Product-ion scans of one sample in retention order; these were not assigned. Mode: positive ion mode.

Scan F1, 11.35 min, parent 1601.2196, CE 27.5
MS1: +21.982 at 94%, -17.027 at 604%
Product m/z,I
625.520,9
603.545,5
506.370,5
502.333,9
448.622,4
446.421,3
400.056,3
263.391,3
198.090,7
186.078,4
185.077,13
184.074,100
146.982,9
125.000,4

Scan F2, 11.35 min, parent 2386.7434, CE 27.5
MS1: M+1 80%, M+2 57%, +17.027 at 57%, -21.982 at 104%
Product m/z,I
2056.099,7
1978.747,7
1212.801,7
810.596,21
809.586,49
808.585,61
751.513,9
750.516,44
749.511,61
627.530,20
626.522,60
625.518,100
605.542,7
604.542,16
603.536,29
410.890,5
308.001,5
209.488,4
198.090,13
185.077,6
184.074,80

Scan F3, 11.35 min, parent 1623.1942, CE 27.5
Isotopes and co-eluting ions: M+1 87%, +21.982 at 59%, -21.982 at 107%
Product m/z,I
1438.073,3
808.597,6
749.513,4
625.521,8
570.701,3
502.338,3
185.077,6
184.074,100
146.982,6
125.000,3

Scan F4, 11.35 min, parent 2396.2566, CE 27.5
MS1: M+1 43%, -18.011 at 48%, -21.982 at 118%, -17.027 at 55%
Product m/z,I
2082.881,6
1497.750,7
1469.392,7
834.601,8
833.591,10
832.580,8
810.596,19
809.586,42
808.585,74
750.521,30
749.510,54
651.538,9
650.534,10
649.524,24
627.529,15
626.523,47
625.518,100
604.543,12
603.537,24
555.450,7
198.089,15
184.074,46

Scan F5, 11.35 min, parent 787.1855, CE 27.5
Product m/z,I
185.078,3
184.074,100
86.097,4

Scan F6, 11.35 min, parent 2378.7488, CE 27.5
Product m/z,I
1499.351,12
1253.164,12
809.596,27
808.582,51
749.512,43
626.526,23
625.517,77
603.541,25
502.332,15
494.325,11
343.756,9
233.324,8
198.091,25
184.074,100
167.733,6

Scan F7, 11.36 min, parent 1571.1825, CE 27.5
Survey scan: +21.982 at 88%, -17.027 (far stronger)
Product m/z,I
786.603,5
184.074,100
125.000,3

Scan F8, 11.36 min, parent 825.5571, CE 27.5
Product m/z,I
571.754,4
519.435,3
185.078,11
184.074,100
162.956,26
160.966,3
125.916,3
91.950,13
86.097,17
66.091,2
62.094,3

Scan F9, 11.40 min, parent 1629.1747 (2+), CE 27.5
Product m/z,I
2184.497,6
1539.968,5
810.594,10
809.589,43
808.584,100
750.516,39
749.512,65
679.065,4
626.519,28
625.518,88
604.539,7
603.540,20
450.022,5

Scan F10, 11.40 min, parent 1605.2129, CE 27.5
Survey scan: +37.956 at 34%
Product m/z,I
1455.856,4
785.456,3
700.560,3
627.530,3
626.528,4
625.523,6
418.571,3
407.382,2
347.739,2
341.306,3
307.883,3
271.930,2
265.835,2
185.077,5
184.074,100
170.758,2
146.982,4
125.000,3

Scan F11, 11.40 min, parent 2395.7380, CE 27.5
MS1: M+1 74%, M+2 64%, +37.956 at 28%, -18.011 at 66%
Product m/z,I
2104.854,9
832.585,9
810.603,12
809.580,29
808.588,73
773.511,9
750.511,30
749.511,59
650.522,12
649.521,20
627.524,8
626.521,41
625.518,100
603.540,19
530.079,9
465.234,9
198.090,12
184.074,38
183.875,5

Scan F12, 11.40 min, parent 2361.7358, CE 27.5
Product m/z,I
2046.245,6
1227.224,5
809.594,9
808.588,37
786.595,8
750.518,8
749.514,25
626.525,10
625.518,42
603.539,10
211.622,4
198.089,5
185.077,4
184.074,100
164.075,3

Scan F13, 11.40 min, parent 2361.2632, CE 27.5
Product m/z,I
809.599,13
808.594,19
786.620,6
750.516,7
749.515,16
638.876,5
626.519,10
625.517,22
603.543,7
390.134,5
307.543,4
185.078,6
184.074,100
178.371,3

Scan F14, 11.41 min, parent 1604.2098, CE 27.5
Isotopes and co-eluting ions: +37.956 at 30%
Product m/z,I
808.587,5
750.518,4
701.622,4
626.525,6
625.525,6
608.091,4
365.482,4
325.927,3
184.074,100
166.620,3
146.982,8
142.912,2
141.770,2
138.207,2
128.431,2
128.002,2

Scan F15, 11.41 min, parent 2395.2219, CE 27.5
Product m/z,I
1915.919,11
1808.866,11
1364.992,10
1108.636,10
832.590,13
809.583,38
808.586,72
750.519,23
749.510,63
649.519,23
626.522,37
625.519,100
604.547,10
603.540,30
465.241,12
453.773,8
322.087,9
257.918,7
241.059,7
236.948,8
198.090,22
184.073,33

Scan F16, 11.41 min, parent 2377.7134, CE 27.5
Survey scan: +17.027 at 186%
Product m/z,I
1847.263,14
1570.150,15
810.593,21
809.590,47
808.589,53
750.517,36
749.514,62
627.526,21
626.524,53
625.518,99
604.543,18
603.538,26
491.158,13
458.764,11
235.447,8
184.074,100

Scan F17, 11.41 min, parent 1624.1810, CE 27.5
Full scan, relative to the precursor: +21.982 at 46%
Product m/z,I
824.146,6
808.586,12
749.515,15
697.690,6
626.522,14
625.519,45
603.540,14
340.511,5
279.053,5
198.090,5
185.077,11
184.074,100
146.983,27
125.000,4
114.525,3

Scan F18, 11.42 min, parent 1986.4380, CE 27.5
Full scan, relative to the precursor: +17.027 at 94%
Product m/z,I
1836.556,23
808.584,62
750.512,23
749.515,54
626.523,21
625.518,100
603.539,24
420.530,15
342.995,14
298.415,12
198.090,22
184.074,86
146.982,62
145.835,12

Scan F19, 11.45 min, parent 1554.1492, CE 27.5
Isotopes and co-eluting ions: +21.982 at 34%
Product m/z,I
787.611,3
786.609,3
185.077,6
184.074,100
125.000,4

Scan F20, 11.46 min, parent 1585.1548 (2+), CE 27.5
Product m/z,I
2407.047,8
1643.063,7
1366.368,7
809.589,48
808.584,100
787.609,9
786.603,10
781.422,6
750.515,35
749.510,56
626.523,40
625.519,88
604.545,6
603.537,14
559.491,6
294.292,5
289.147,5

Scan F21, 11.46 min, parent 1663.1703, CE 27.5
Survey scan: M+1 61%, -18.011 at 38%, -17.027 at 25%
Product m/z,I
1597.521,12
1397.761,9
1317.287,8
874.576,9
809.589,42
808.588,86
750.519,25
749.509,77
626.522,43
625.518,100
603.533,31
597.638,6
507.642,9
507.421,11
304.097,7
275.940,6
212.131,5
211.389,5
198.526,5
198.089,12
146.982,59

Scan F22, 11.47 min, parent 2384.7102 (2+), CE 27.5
Product m/z,I
1944.393,7
1598.148,7
813.518,8
812.525,16
810.593,14
809.590,51
808.584,100
750.517,21
749.511,69
745.901,6
627.517,7
626.522,34
625.518,79
603.536,17
447.170,6

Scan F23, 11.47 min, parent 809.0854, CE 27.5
Product m/z,I
749.509,10
626.520,4
625.518,46
603.537,19
465.238,3
184.074,3
146.982,100
123.117,2
109.102,3
95.086,3
91.953,3
86.097,33
81.070,4
67.055,3

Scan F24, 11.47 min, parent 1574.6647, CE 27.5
Product m/z,I
787.607,3
185.078,10
184.074,100
125.000,4

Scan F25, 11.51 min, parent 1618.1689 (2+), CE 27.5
Product m/z,I
2744.910,7
1755.631,6
832.585,30
809.595,20
808.583,88
773.512,24
750.515,10
749.511,76
664.644,5
649.517,45
626.525,16
625.519,100
604.545,6
603.536,23
549.570,5
492.147,4
457.407,5
296.014,4

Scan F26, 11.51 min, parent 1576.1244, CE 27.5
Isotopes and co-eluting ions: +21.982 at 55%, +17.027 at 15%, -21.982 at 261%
Product m/z,I
1401.232,6
808.585,38
749.511,46
641.689,5
626.518,8
625.519,92
603.536,20
186.078,8
185.077,17
184.074,100
146.982,38
120.718,2

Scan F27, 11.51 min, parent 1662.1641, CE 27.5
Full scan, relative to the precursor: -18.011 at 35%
Product m/z,I
1533.726,9
966.017,9
809.581,11
808.583,60
749.509,53
672.087,8
661.891,7
626.524,10
625.517,100
603.542,22
424.209,6
267.876,6
217.077,5
184.075,8
146.982,44
146.051,4
129.779,4

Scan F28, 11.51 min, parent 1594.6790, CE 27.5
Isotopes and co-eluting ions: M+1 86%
Product m/z,I
809.584,5
808.586,51
750.516,6
749.512,55
626.519,10
625.519,100
603.536,30
524.312,2
465.240,4
198.090,5
184.073,4
146.982,52

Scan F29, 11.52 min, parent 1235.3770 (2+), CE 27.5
Product m/z,I
2016.458,5
1638.164,6
876.762,5
816.231,5
809.587,39
808.585,100
750.512,28
749.510,72
726.107,5
720.392,5
626.525,30
625.518,86
604.540,5
603.534,26
507.762,4
465.245,5
421.483,4
198.089,3

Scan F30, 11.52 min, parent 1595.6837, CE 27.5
Product m/z,I
809.589,40
808.585,43
750.514,43
749.511,47
626.522,77
625.518,100
604.539,18
603.537,27
465.238,4
198.090,10
184.074,21
146.982,79

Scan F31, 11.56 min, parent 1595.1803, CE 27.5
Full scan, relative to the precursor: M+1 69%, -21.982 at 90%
Product m/z,I
809.589,32
808.587,46
750.513,35
749.513,50
626.522,64
625.518,100
604.537,16
603.537,34
500.984,3
465.240,6
375.246,3
317.324,3
300.060,3
198.089,11
184.074,10
147.557,2
146.982,80
116.192,2

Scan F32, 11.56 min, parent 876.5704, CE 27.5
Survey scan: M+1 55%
Product m/z,I
808.585,26
749.512,40
625.518,87
603.536,25
465.240,4
146.982,100
95.086,2
91.950,4
86.097,33
81.070,2

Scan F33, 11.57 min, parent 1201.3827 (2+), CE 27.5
Product m/z,I
1494.977,5
1284.657,4
809.590,26
808.584,76
807.870,4
750.517,17
749.513,58
626.523,27
625.519,100
611.069,3
604.543,4
603.536,22
502.172,4
484.917,3
431.189,3
382.676,3
356.859,3
203.668,2
199.602,3
198.090,4
178.758,2

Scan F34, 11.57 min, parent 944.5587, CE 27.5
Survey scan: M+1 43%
Product m/z,I
861.071,6
808.587,47
795.211,7
749.513,53
716.642,8
625.518,100
603.534,28
414.457,7
230.778,6
165.906,7
146.982,96
93.947,6
91.956,6
91.950,19
86.097,49

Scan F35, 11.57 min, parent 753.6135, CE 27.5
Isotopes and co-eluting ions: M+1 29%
Product m/z,I
184.074,100
109.893,2
91.952,7
86.097,4
85.101,2
71.086,2
57.070,3

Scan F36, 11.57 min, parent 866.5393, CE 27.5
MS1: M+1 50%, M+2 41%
Product m/z,I
808.583,42
749.513,39
736.146,15
625.519,100
603.539,24
467.875,12
372.686,13
216.191,12
184.075,20
160.059,11
149.901,11
146.982,95
91.955,17
91.949,50
86.097,40

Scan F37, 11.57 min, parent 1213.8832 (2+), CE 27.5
Product m/z,I
832.858,19
832.581,35
809.589,29
808.584,77
749.515,64
708.453,18
650.520,20
649.521,55
626.526,23
625.517,100
604.545,19
603.536,28
359.623,15

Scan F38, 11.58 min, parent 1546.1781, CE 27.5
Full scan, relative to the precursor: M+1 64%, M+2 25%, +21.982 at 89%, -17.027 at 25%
Product m/z,I
625.518,11
354.796,7
250.470,8
199.950,7
184.074,100
162.603,5
146.982,7
134.724,5
112.006,5

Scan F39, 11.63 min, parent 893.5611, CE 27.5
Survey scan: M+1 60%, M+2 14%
Product m/z,I
808.575,48
798.671,14
749.507,56
710.576,52
625.515,100
603.534,32
231.199,15
146.982,85
140.061,14
91.952,47
86.097,38
65.964,12

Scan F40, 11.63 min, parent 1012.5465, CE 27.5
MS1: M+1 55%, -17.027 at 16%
Product m/z,I
808.587,86
787.551,18
749.508,59
652.619,19
625.517,100
605.333,19
603.533,32
553.080,22
532.941,20
302.235,19
300.158,16
252.195,18
199.988,17
199.025,17
183.812,17
179.973,16
146.982,92
122.884,16
91.950,62
86.097,24

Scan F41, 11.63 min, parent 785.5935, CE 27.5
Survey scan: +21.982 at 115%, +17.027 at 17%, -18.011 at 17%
Product m/z,I
185.078,5
184.074,100
91.949,3
86.097,4

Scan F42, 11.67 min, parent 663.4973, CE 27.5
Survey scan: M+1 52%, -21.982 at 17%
Product m/z,I
663.498,100
551.331,17
495.268,33
439.204,6
427.110,3
351.231,9
348.931,3
313.274,7
295.689,3
145.976,3
95.911,3
91.949,8
53.946,3

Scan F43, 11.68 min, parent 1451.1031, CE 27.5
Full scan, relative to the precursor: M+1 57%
Product m/z,I
808.578,43
749.516,21
665.361,17
626.521,44
625.516,100
291.037,18
279.835,18
191.814,16
146.982,83
111.068,14

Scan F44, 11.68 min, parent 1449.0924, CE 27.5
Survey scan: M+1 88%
Product m/z,I
1371.483,20
808.579,32
749.506,49
736.922,17
625.518,100
447.999,16
340.095,17
146.982,93

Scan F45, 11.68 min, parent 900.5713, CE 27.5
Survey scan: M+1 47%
Product m/z,I
832.574,21
773.510,27
718.236,11
649.517,100
627.535,18
618.963,11
324.285,13
246.295,10
184.075,10
146.982,52
144.857,9
104.040,9
101.975,9
91.950,26
86.097,35

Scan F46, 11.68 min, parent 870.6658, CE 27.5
Product m/z,I
811.526,4
788.517,3
691.216,2
687.535,32
665.548,4
184.074,100
146.982,20
91.951,6
86.097,17

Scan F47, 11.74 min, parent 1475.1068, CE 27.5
Product m/z,I
934.838,11
808.579,32
775.504,10
749.508,44
682.544,13
651.528,12
625.518,100
603.536,26
582.387,9
435.363,9
379.117,10
200.865,9
146.982,98

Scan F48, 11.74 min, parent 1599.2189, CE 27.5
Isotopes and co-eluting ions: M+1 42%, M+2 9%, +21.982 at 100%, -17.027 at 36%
Product m/z,I
651.533,2
625.521,2
572.800,2
185.077,3
184.074,100
146.982,3
125.000,3

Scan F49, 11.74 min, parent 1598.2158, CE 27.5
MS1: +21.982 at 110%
Product m/z,I
1449.943,2
1390.251,3
625.526,4
184.074,100
146.982,4
125.000,4

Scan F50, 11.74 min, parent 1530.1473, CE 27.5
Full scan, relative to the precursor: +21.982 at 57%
Product m/z,I
1334.647,3
1189.837,3
835.163,3
777.516,3
752.655,3
529.644,2
409.094,2
314.528,3
255.282,3
192.616,2
184.074,100
159.817,2
155.615,2
146.983,3
125.000,5
120.628,2

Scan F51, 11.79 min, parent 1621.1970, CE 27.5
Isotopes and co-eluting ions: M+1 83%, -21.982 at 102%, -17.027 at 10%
Product m/z,I
1247.928,12
1214.030,10
1056.240,10
897.653,12
835.599,16
834.602,34
809.588,14
808.587,26
776.530,23
775.527,44
750.516,26
749.521,26
652.539,43
651.535,88
629.553,18
626.523,37
625.522,52
603.539,15
599.540,11
198.090,11
184.074,36
146.982,100

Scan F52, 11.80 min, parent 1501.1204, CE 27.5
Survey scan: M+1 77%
Product m/z,I
1025.779,7
834.598,34
775.525,45
651.534,100
629.548,27
425.237,8
399.026,8
146.982,65
130.731,7
127.884,7
124.725,7

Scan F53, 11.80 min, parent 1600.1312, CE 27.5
Product m/z,I
1359.159,5
835.600,6
834.611,9
778.179,5
776.533,10
775.530,6
707.709,5
661.570,4
652.540,14
651.537,23
405.601,4
401.400,5
316.662,4
314.636,4
304.807,4
221.537,3
185.077,11
184.074,100
146.982,13
125.000,6
115.416,2

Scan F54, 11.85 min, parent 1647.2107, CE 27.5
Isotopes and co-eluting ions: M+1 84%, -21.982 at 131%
Product m/z,I
1109.805,2
835.603,30
834.603,33
776.530,29
775.527,45
652.538,65
651.535,100
630.557,13
629.552,21
491.258,4
483.860,2
314.929,2
198.090,9
184.074,16
146.982,56

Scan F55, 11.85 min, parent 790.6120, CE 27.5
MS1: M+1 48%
Product m/z,I
605.552,9
186.078,3
185.078,2
184.074,100
95.086,2
86.097,3
83.086,2
81.070,2

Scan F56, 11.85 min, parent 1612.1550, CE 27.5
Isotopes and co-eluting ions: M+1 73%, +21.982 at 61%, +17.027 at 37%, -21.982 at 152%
Product m/z,I
836.620,7
835.616,7
834.612,12
777.536,6
776.532,9
775.533,12
653.546,9
652.537,27
651.535,29
630.559,8
629.553,6
248.706,3
184.074,100
180.071,3
169.402,3
146.982,26
129.773,3

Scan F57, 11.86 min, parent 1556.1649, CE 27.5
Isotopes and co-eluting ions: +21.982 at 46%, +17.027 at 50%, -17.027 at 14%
Product m/z,I
692.470,5
642.801,4
494.912,4
358.566,4
325.409,3
269.135,3
185.078,7
184.074,100
178.479,3
146.982,5
125.000,3
112.181,2

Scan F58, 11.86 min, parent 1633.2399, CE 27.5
Product m/z,I
835.609,11
834.605,13
821.521,7
820.527,9
776.533,17
775.521,20
737.013,5
652.539,35
651.534,59
630.554,8
629.554,14
613.520,6
514.759,4
505.527,4
317.097,4
224.199,4
206.558,4
193.448,3
185.077,4
184.074,100
172.391,3
146.982,39

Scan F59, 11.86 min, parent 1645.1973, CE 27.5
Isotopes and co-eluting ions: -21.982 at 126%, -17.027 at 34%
Product m/z,I
978.577,23
835.610,22
834.602,35
800.532,25
776.526,24
775.531,51
686.829,23
675.533,32
652.543,42
651.534,90
649.520,34
629.557,25
309.240,16
273.396,19
256.592,14
192.511,16
188.348,13
184.074,31
146.982,100
132.934,11

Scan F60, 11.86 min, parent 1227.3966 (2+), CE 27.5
Product m/z,I
2366.873,12
1909.098,12
1370.880,11
1015.662,10
835.611,25
834.600,70
820.517,11
808.586,34
776.529,16
775.531,61
750.522,13
749.508,24
652.542,43
651.537,100
645.224,10
629.557,11
626.522,21
625.524,49
372.613,8
372.542,9
198.088,11
184.074,11

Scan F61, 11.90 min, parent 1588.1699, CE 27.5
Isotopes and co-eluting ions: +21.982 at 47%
Product m/z,I
812.620,2
185.078,5
184.074,100
125.000,5

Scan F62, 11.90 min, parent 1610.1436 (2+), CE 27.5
Product m/z,I
2762.397,9
2208.577,7
1806.388,7
942.794,6
835.602,15
834.601,87
833.558,6
775.526,81
652.536,8
651.535,100
629.554,13
558.635,5
416.860,6
409.454,5
408.014,5
292.619,5
288.323,5

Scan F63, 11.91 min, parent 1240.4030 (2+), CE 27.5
Product m/z,I
2045.673,7
835.613,20
834.601,51
776.535,20
775.527,52
775.100,5
689.869,5
652.537,20
651.635,6
651.533,100
630.551,5
629.557,15
305.411,4
198.088,3
179.874,3

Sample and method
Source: Mus musculus
Mass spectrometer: Thermo Q Exactive Orbitrap
Run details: medium: control diet; material: blood plasma; treatment: dimethyl fumarate; chromatography: Reversed phase; Thermo Acclaim C30 (150 x 2.1mm,3um); diet: ctrl; sample source: Plasma
Project: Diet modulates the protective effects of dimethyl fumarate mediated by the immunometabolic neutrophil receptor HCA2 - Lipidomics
